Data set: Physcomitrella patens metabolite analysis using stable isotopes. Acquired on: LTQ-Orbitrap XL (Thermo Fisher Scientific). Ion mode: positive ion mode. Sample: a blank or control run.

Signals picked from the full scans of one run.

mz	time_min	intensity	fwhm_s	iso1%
110.522	28.11	5.1e3	59	-
325.201	28.11	3.8e3	61	-
568.333	28.11	3.3e3	61	-
314.233	28.11	3.0e3	23	-
304.248	28.15	4.6e3	157	-
184.933	28.15	4.6e3	89	-
578.158	28.15	4.3e3	31	-
332.170	28.15	3.4e3	56	-
183.988	28.20	6.3e3	18	-
286.165	28.20	3.9e3	242	-
178.009	28.20	3.3e3	56	-
137.096	28.20	3.0e3	134	-
226.159	28.20	3.0e3	64	-
190.996	28.24	3.6e3	36	-
576.338	28.24	3.0e3	20	-
278.196	28.28	7.4e3	94	-
199.097	28.28	3.4e3	92	-
299.149	28.28	3.1e3	56	-
169.122	28.28	2.9e3	33	-
276.181	28.32	1.0e4	501	-
311.222	28.32	3.5e3	33	-
284.018	28.32	3.5e3	91	-
271.227	28.32	2.9e3	13	-
375.322	28.37	5.1e3	23	-
310.259	28.37	4.5e3	18	-
315.180	28.37	3.7e3	79	-
262.201	28.41	1.4e4	33	-
287.149	28.41	3.9e3	223	-
786.253	28.45	2.9e3	15	-
316.176	28.50	7.3e3	94	-
174.953	28.50	4.6e3	405	-
289.184	28.50	3.9e3	416	-
305.215	28.50	3.4e3	72	-
158.154	28.50	3.1e3	66	-
198.393	28.54	5.3e3	61	-
223.059	28.54	4.6e3	61	-
280.162	28.54	3.3e3	67	-
510.327	28.54	3.1e3	51	-
237.148	28.54	3.1e3	36	-
109.022	28.58	5.0e3	84	-
423.278	28.62	4.4e3	236	-
128.107	28.62	3.6e3	53	-
435.297	28.67	5.0e3	173	-
364.197	28.67	4.4e3	400	-
379.252	28.67	3.4e3	79	-
371.225	28.71	7.1e3	216	-
582.348	28.75	3.6e3	18	-
255.123	28.75	3.4e3	107	-
434.420	28.75	3.2e3	56	-
153.127	28.75	2.9e3	13	-
269.138	28.79	3.5e3	13	-
860.272	28.79	3.1e3	69	-
183.988	28.83	5.3e3	15	-
253.180	28.83	3.0e3	79	-
115.017	28.88	4.2e3	46	-
319.194	28.88	3.9e3	237	-
169.977	28.88	3.2e3	92	-
482.296	28.92	1.0e4	226	-
452.304	28.92	8.7e3	178	-
436.291	28.92	7.8e3	336	-
444.295	28.92	4.0e3	94	-
356.280	28.92	3.1e3	48	-
450.288	28.96	1.2e4	200	24
127.100	28.96	6.7e3	13	-
432.223	28.96	4.4e3	295	-
508.275	28.96	4.2e3	281	-
280.212	28.96	4.0e3	15	-
468.280	28.96	3.7e3	274	-
498.291	28.96	3.7e3	51	-
320.170	28.96	3.4e3	76	-
437.258	28.96	3.4e3	41	-
439.273	28.96	3.3e3	51	-
396.259	28.96	3.3e3	36	-
546.328	28.96	3.2e3	63	-
302.160	28.96	3.1e3	76	-
405.268	29.00	8.5e3	81	-
349.241	29.00	6.7e3	68	-
424.291	29.00	6.3e3	233	-
389.273	29.00	4.1e3	82	-
495.299	29.00	3.9e3	15	-
554.317	29.00	3.8e3	36	-
566.317	29.00	3.6e3	28	-
375.293	29.00	3.2e3	53	-
293.211	29.00	3.2e3	31	-
562.359	29.00	2.9e3	107	-
219.174	29.05	1.0e4	20	-
348.274	29.05	4.0e3	241	-
205.086	29.05	3.8e3	36	-
419.247	29.05	3.8e3	173	-
596.364	29.05	3.4e3	53	-
110.522	29.09	5.2e3	356	-
244.154	29.09	4.4e3	166	-
295.194	29.09	4.1e3	104	-
246.134	29.09	3.7e3	66	-
307.194	29.09	3.5e3	102	-
359.206	29.09	3.0e3	56	-
540.338	29.13	6.0e3	229	-
524.307	29.13	3.9e3	186	-
359.262	29.13	3.4e3	36	-
406.207	29.13	3.2e3	18	-
